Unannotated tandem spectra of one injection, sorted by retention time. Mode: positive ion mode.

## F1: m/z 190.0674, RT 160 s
190.0669 (99), 168.0541 (37), 166.9813 (5), 162.0547 (6), 161.0645 (100), 152.0596 (8), 148.0564 (5), 146.0404 (5), 139.0515 (36), 126.0437 (9)

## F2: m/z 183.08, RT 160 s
183.0777 (100), 161.0645 (35), 159.9689 (6), 148.0563 (1), 141.9586 (7), 139.0515 (8), 131.9742 (8), 126.0437 (2), 113.9639 (20), 90.9480 (1)

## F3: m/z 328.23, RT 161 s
284.1781 (6), 283.1745 (14), 240.1523 (5), 222.1412 (4), 178.1153 (21), 177.1119 (16), 134.0892 (52), 133.0859 (78), 90.0634 (37), 89.0601 (100)

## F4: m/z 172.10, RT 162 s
172.0966 (44), 148.9769 (38), 130.9664 (20), 126.0914 (100), 125.9610 (6), 107.9505 (5), 98.0968 (3), 89.9402 (3), 84.0812 (4), 83.0861 (11)

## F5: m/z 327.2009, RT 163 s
327.2007 (46), 283.1747 (5), 239.1485 (5), 221.1383 (4), 177.1120 (26), 133.0859 (95), 89.0602 (100)

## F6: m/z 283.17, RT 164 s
239.1486 (5), 195.1228 (4), 177.1120 (19), 133.0859 (73), 89.0602 (100)

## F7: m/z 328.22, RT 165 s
284.1779 (7), 240.1521 (5), 222.1414 (4), 178.1153 (21), 177.1120 (16), 134.0892 (56), 133.0859 (75), 90.0635 (42), 89.0602 (100)

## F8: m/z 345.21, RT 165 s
328.2043 (100), 327.2008 (3), 284.1780 (3), 222.1413 (3), 178.1153 (11), 177.1120 (9), 134.0892 (24), 133.0859 (35), 90.0634 (16), 89.0602 (39)

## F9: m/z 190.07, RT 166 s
190.0672 (100), 168.0541 (13), 161.0646 (87), 152.0593 (9), 148.0566 (5), 146.0408 (3), 139.0515 (29), 126.0439 (8)

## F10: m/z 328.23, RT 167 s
284.1782 (7), 283.1747 (10), 240.1521 (4), 222.1411 (4), 178.1155 (20), 177.1120 (18), 134.0893 (52), 133.0860 (73), 90.0635 (39), 89.0602 (100)

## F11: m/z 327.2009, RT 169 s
327.2010 (47), 283.1734 (6), 239.1489 (4), 221.1388 (6), 177.1120 (28), 133.0860 (96), 89.0602 (100)

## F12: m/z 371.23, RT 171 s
371.2273 (43), 327.2007 (5), 283.1748 (5), 221.1382 (5), 177.1120 (33), 133.0859 (93), 89.0602 (100), 87.0446 (4)

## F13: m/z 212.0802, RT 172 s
212.0798 (100), 190.0670 (60), 189.0436 (13), 183.0776 (69), 174.0725 (15), 168.0540 (8), 161.0646 (52), 159.0479 (8), 146.0404 (10), 139.0516 (23)

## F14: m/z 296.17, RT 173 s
296.1707 (67), 279.1436 (85), 269.1591 (22), 251.1484 (26), 191.0914 (23), 177.1120 (21), 133.0859 (21), 131.0703 (28), 103.0393 (100), 89.0602 (36)

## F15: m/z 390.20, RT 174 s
373.2326 (100), 205.0908 (80), 179.1168 (9), 178.1152 (8), 177.1120 (11), 135.0905 (13), 134.0892 (17), 133.0859 (38), 90.0634 (11), 89.0602 (43)

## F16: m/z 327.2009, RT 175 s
327.2010 (51), 283.1752 (5), 239.1490 (5), 221.1382 (5), 177.1120 (27), 133.0859 (96), 89.0602 (100)

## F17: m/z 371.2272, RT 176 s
371.2272 (42), 327.2010 (5), 283.1753 (5), 221.1380 (5), 177.1120 (32), 133.0859 (89), 89.0602 (100), 87.0447 (4)

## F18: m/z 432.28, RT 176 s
371.2273 (100), 327.2009 (4), 283.1745 (4), 221.1383 (4), 177.1120 (21), 133.0859 (50), 89.0602 (45)

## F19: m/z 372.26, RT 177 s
328.2034 (5), 327.2007 (13), 284.1781 (6), 222.1413 (5), 178.1155 (23), 177.1121 (25), 134.0893 (44), 133.0859 (77), 90.0635 (30), 89.0602 (100)

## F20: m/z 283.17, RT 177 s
283.1725 (26), 239.1488 (5), 195.1226 (4), 177.1121 (22), 133.0860 (75), 89.0602 (100), 87.0446 (3), 81.0704 (3)

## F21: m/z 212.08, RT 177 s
212.0803 (100), 190.0673 (8), 183.0777 (76), 181.0619 (3), 174.0724 (10), 168.0543 (5), 161.0646 (38), 152.0594 (6), 146.0408 (4), 139.0516 (16)

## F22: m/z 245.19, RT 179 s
228.1019 (13), 182.0963 (5), 132.1019 (6), 86.0969 (100)

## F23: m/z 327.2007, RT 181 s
327.2009 (47), 283.1747 (6), 239.1487 (6), 221.1382 (4), 177.1120 (27), 133.0859 (96), 89.0602 (100)

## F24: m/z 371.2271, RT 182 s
371.2272 (39), 327.2013 (5), 283.1747 (5), 221.1383 (4), 177.1120 (31), 133.0859 (89), 89.0602 (100), 87.0445 (4)

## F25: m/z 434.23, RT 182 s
417.2588 (93), 227.1038 (100), 179.1168 (7), 178.1153 (8), 177.1121 (13), 135.0904 (14), 134.0892 (18), 133.0859 (42), 90.0635 (11), 89.0602 (47)

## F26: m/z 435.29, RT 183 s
435.2874 (14), 418.2617 (100), 228.1063 (32), 227.1038 (94), 135.0904 (15), 134.0893 (25), 133.0859 (36), 91.0641 (10), 90.0635 (19), 89.0602 (47)

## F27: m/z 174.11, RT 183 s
156.1017 (4), 146.0600 (20), 132.1019 (45), 128.1070 (33), 86.0969 (100)

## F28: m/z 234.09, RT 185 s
234.0934 (100), 212.0802 (9), 205.0908 (46), 196.0856 (9), 183.0777 (42), 181.0618 (7), 174.0724 (10), 161.0645 (24), 152.0594 (7), 139.0515 (6)

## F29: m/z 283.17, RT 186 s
239.1487 (4), 195.1231 (4), 177.1121 (18), 133.0860 (70), 89.0602 (100)

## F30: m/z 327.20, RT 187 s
327.2002 (47), 283.1747 (4), 239.1489 (5), 221.1378 (4), 177.1120 (27), 133.0860 (96), 89.0602 (100), 87.0445 (4)

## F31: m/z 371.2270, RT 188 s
371.2273 (39), 327.2006 (5), 283.1749 (5), 221.1386 (4), 177.1120 (33), 133.0860 (96), 89.0602 (100), 87.0445 (3)

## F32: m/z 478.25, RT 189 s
461.2851 (92), 249.1168 (100), 179.1168 (9), 178.1153 (10), 177.1121 (19), 135.0904 (14), 134.0892 (23), 133.0859 (61), 90.0634 (17), 89.0602 (69)

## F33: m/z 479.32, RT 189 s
479.3143 (21), 462.2877 (100), 250.1193 (30), 249.1168 (88), 177.1123 (15), 135.0903 (16), 134.0892 (26), 133.0859 (45), 90.0635 (21), 89.0602 (57)

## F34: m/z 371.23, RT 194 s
371.2271 (40), 327.2008 (4), 283.1745 (5), 221.1380 (5), 177.1120 (32), 133.0859 (91), 89.0602 (100), 87.0445 (5)

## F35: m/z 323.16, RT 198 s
182.0811 (100), 164.0704 (39), 124.0758 (10)

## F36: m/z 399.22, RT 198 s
399.2216 (8), 371.2277 (16), 205.1071 (6), 177.1119 (26), 161.0807 (12), 133.0859 (88), 117.0548 (100), 103.0757 (6), 103.0394 (8), 89.0601 (90)

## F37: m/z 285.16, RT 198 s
283.1750 (7), 267.1588 (3), 221.1379 (8), 188.1035 (5), 177.1120 (29), 175.0957 (3), 166.0907 (10), 144.0776 (12), 133.0859 (53), 89.0602 (100)

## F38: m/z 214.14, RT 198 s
214.1435 (22), 196.1330 (18), 126.0914 (100), 83.0860 (15)

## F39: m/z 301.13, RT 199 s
301.1290 (100), 257.1035 (10), 235.0900 (9), 226.0846 (27), 204.0716 (70), 182.0586 (84), 160.0454 (83), 147.0376 (26), 138.0323 (40), 89.0602 (33)

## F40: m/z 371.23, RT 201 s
371.2269 (40), 327.2009 (5), 283.1750 (5), 221.1385 (4), 177.1120 (33), 133.0859 (91), 89.0602 (100), 87.0445 (4)

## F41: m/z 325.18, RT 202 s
325.1762 (13), 308.1484 (5), 200.0917 (9), 183.0651 (6), 182.0810 (65), 165.0544 (5), 164.0704 (31), 126.0914 (100), 87.0446 (4), 83.0860 (9)

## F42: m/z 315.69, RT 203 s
293.1428 (61), 283.1748 (11), 271.1293 (11), 210.1159 (13), 188.1030 (24), 177.1121 (23), 166.0899 (25), 144.0768 (24), 133.0858 (62), 89.0601 (100)

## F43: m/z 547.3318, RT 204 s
547.3307 (18), 283.1758 (3), 221.1389 (7), 177.1121 (33), 175.0973 (4), 133.0859 (98), 131.0702 (5), 89.0602 (100), 87.0446 (10)

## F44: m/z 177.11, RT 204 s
177.1125 (14), 149.0596 (5), 149.0230 (9), 145.0282 (37), 133.0858 (11), 128.9511 (5), 117.0337 (7), 89.0602 (100)

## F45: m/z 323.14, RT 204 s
323.1422 (100), 248.0976 (15), 226.0846 (35), 204.0716 (71), 182.0809 (12), 182.0583 (70), 160.0454 (67), 147.0376 (18), 138.0323 (35), 89.0602 (44)

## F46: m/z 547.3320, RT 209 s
547.3323 (16), 221.1382 (6), 177.1120 (33), 175.0963 (4), 133.0859 (92), 131.0703 (5), 89.0602 (100), 87.0446 (11)

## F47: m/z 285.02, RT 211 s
285.0203 (35), 156.0112 (100), 108.0447 (12), 92.0499 (7)

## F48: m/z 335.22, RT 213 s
318.1955 (55), 221.1381 (23), 199.1251 (19), 177.1120 (43), 155.0990 (12), 133.0859 (73), 124.0807 (12), 102.0679 (16), 89.0602 (100), 80.0550 (14)

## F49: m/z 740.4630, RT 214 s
740.4627 (38), 723.4364 (35), 679.4098 (4), 221.1380 (8), 177.1120 (37), 175.0964 (7), 133.0859 (94), 131.0703 (8), 89.0602 (100), 87.0445 (18)

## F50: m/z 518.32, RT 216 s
518.3169 (18), 501.2900 (27), 219.1226 (8), 177.1120 (8), 133.0859 (22), 131.0702 (5), 89.0602 (19), 87.0446 (100)

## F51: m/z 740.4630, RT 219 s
740.4631 (47), 723.4367 (44), 309.1905 (5), 221.1382 (9), 177.1121 (38), 175.0965 (7), 133.0859 (92), 131.0704 (8), 89.0602 (100), 87.0445 (14)

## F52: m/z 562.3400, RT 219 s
562.3430 (18), 545.3165 (20), 219.1225 (8), 177.1120 (10), 133.0859 (22), 131.0703 (5), 89.0602 (23), 87.0445 (100)

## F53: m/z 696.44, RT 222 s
696.4370 (40), 679.4105 (48), 221.1379 (8), 177.1120 (39), 175.0967 (8), 133.0859 (98), 131.0703 (7), 89.0602 (100), 87.0446 (17), 81.0340 (9)

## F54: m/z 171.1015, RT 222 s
135.0804 (4), 125.0962 (35), 107.0859 (24), 97.1016 (100), 93.0703 (4), 89.0715 (4), 83.0861 (43), 83.0497 (4), 81.0705 (13), 79.0548 (12)

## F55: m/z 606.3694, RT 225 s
606.3693 (24), 589.3427 (19), 219.1224 (9), 177.1121 (10), 133.0859 (25), 131.0703 (6), 89.0602 (25), 87.0446 (100)

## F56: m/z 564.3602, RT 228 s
564.3592 (28), 547.3320 (66), 283.1745 (5), 221.1382 (9), 177.1121 (40), 175.0966 (5), 133.0860 (99), 131.0704 (5), 89.0602 (100), 87.0446 (12)

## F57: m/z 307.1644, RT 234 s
307.1649 (43), 290.1384 (42), 289.1543 (100), 272.1277 (35), 244.1330 (9), 164.0704 (11), 150.0549 (29), 140.1069 (10), 138.0913 (16), 122.0602 (9)

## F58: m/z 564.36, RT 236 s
564.3601 (31), 547.3316 (68), 503.3068 (6), 283.1748 (5), 221.1379 (10), 177.1120 (41), 133.0859 (100), 131.0704 (6), 89.0602 (98), 87.0445 (12)

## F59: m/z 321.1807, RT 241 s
321.1805 (54), 303.1699 (79), 293.1855 (23), 275.1750 (56), 196.0967 (34), 178.0861 (53), 168.1018 (100), 150.0912 (47), 126.0914 (27), 108.0810 (20)

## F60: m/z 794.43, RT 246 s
131.0856 (36), 105.0702 (31), 97.0652 (28), 95.0495 (39), 93.0704 (25), 91.0547 (26), 83.0498 (43), 81.0705 (26), 81.0340 (100), 79.0548 (41)

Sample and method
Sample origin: Homo sapiens
Mass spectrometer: Q Exactive
Material: feces
Method: Q Exactive
Study: AMG SeedGrant
MassIVE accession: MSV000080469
